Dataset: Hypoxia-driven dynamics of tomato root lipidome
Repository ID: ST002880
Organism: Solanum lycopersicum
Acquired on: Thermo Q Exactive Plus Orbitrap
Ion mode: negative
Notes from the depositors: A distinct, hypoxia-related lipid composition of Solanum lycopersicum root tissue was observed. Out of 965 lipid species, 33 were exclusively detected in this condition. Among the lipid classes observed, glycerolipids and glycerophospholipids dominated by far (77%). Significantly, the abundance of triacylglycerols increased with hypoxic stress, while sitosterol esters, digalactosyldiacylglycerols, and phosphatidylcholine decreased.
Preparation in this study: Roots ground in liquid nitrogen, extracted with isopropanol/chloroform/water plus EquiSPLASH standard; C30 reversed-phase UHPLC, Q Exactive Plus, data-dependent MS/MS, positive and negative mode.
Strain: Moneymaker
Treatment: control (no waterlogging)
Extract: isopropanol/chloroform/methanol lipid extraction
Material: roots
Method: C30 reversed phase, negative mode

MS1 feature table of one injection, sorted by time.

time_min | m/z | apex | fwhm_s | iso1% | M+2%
27.23 | 113.0231 | 2.9e5 | 76 | - | -
27.23 | 929.7455 | 1.8e5 | 6 | - | -
27.26 | 239.0596 | 1.8e5 | 7 | - | -
27.26 | 313.0787 | 1.1e5 | 8 | - | -
27.26 | 165.0400 | 1.0e5 | 8 | - | -
27.26 | 223.0280 | 9.3e4 | 10 | - | -
27.31 | 113.0239 | 1.6e5 | 13 | - | -
27.34 | 941.7454 | 4.8e5 | 6 | 64 | -
27.36 | 930.7488 | 1.1e5 | 8 | - | -
27.39 | 112.9444 | 1.7e5 | 8 | - | -
27.42 | 112.9803 | 2.4e5 | 28 | - | -
27.42 | 112.9977 | 9.6e4 | 41 | - | -
27.50 | 929.7455 | 2.4e5 | 8 | 65 | 21
27.50 | 248.8494 | 1.4e5 | 29 | - | -
27.50 | 246.8524 | 1.2e5 | 54 | - | -
27.50 | 250.8470 | 8.8e4 | 47 | - | -
27.53 | 239.0596 | 1.7e5 | 8 | - | -
27.53 | 313.0786 | 1.2e5 | 8 | - | -
27.53 | 165.0399 | 1.1e5 | 6 | - | -
27.53 | 223.0280 | 7.9e4 | 15 | - | -
27.55 | 112.9446 | 1.6e5 | 16 | - | -
27.63 | 116.9195 | 3.0e5 | 10 | - | -
27.69 | 384.9355 | 1.2e5 | 18 | - | -
27.69 | 250.9646 | 6.3e4 | 19 | - | -
27.82 | 943.7611 | 4.4e5 | 7 | 67 | -
27.82 | 112.9802 | 2.2e5 | 58 | - | -
27.88 | 957.7766 | 4.8e5 | 7 | 57 | 20
27.93 | 319.8728 | 1.8e5 | 94 | - | -
28.09 | 112.9452 | 2.0e5 | 54 | - | -
28.09 | 159.0289 | 6.7e4 | 399 | - | -
28.09 | 197.0813 | 6.2e4 | 376 | - | -
28.12 | 983.7926 | 1.7e5 | 10 | 67 | -
28.15 | 112.9976 | 8.1e4 | 11 | - | -
28.18 | 971.7923 | 5.1e5 | 6 | 75 | -
28.28 | 233.1028 | 7.4e4 | 37 | - | -
28.28 | 185.1175 | 5.4e4 | 52 | - | -
28.34 | 113.0240 | 1.4e5 | 26 | - | -
28.37 | 997.8078 | 1.1e5 | 6 | 61 | -
28.42 | 985.8077 | 1.2e5 | 13 | - | -
28.45 | 321.8698 | 6.1e4 | 57 | - | -
